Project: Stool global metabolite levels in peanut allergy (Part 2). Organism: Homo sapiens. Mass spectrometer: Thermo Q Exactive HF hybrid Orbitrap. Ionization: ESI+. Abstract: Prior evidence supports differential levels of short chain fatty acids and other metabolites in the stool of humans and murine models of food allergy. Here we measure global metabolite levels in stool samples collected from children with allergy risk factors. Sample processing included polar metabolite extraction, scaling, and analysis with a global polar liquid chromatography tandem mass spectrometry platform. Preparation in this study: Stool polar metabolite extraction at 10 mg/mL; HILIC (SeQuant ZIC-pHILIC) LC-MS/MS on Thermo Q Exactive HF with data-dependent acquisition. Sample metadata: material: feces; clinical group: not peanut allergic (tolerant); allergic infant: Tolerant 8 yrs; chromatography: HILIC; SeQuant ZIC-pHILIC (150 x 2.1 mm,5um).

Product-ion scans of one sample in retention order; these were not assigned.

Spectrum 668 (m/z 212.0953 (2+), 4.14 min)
# Mass,RelativeIntensity %
58.066,6
59.050,1
72.082,5
88.076,1
89.060,2
90.092,2
123.011,3
133.086,1
134.105,1
148.120,1
166.086,1
168.068,1
194.081,2
194.125,1
195.123,2
212.095,100

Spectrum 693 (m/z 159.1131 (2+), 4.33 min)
# Mass,RelativeIntensity %
56.051,2
70.066,3
100.076,100
159.113,38

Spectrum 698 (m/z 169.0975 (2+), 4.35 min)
# Mass,RelativeIntensity %
53.040,2
78.035,4
79.055,3
81.071,4
90.064,2
95.086,2
96.045,1
105.045,2
106.065,1
121.077,6
123.045,2
123.056,2
123.081,1
133.076,23
151.087,36
152.100,5
169.097,100
182.442,1

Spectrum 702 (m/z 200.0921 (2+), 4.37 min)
# Mass,RelativeIntensity %
56.050,2
70.066,2
81.035,4
84.045,11
108.082,2
114.066,2
126.091,16
140.071,6
154.033,2
154.086,100
182.081,6
200.092,49

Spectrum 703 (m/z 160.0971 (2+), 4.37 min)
# Mass,RelativeIntensity %
54.124,4
58.066,5
71.050,34
72.045,20
72.082,15
77.161,4
77.211,3
77.940,5
90.056,100
100.040,4
100.076,28
101.080,46
114.092,7
118.086,4
142.087,46
143.082,5
153.317,4
160.097,15

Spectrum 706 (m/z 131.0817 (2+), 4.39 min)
# Mass,RelativeIntensity %
70.030,3
70.066,17
88.076,100
114.055,5
131.082,12

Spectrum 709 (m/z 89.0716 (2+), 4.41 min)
# Mass,RelativeIntensity %
72.045,100
89.072,15

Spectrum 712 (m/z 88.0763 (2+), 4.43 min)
# Mass,RelativeIntensity %
68.473,1
70.066,24
71.379,1
71.408,2
74.480,1
74.507,1
77.645,1
77.650,1
77.695,1
77.707,1
77.755,2
84.883,1
85.035,1
88.076,100
90.400,1
96.221,1
97.945,1
107.873,1

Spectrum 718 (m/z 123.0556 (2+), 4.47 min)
# Mass,RelativeIntensity %
53.039,1
78.035,2
80.050,25
96.045,7
106.029,1
123.056,100

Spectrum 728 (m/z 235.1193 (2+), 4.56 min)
# Mass,RelativeIntensity %
58.066,6
70.066,6
82.053,5
83.061,3
86.097,100
93.045,3
110.072,17
235.120,67

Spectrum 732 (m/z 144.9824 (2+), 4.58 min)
# Mass,RelativeIntensity %
62.930,44
77.851,2
93.388,2
103.956,3
121.966,100
144.982,14

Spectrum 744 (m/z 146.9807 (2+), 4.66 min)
# Mass,RelativeIntensity %
64.928,57
76.776,3
76.804,3
80.259,3
83.804,3
83.865,3
83.893,3
87.866,3
87.872,3
91.916,3
92.103,3
105.070,3
105.955,3
107.874,3
119.086,4
123.965,100
131.941,3
146.981,13
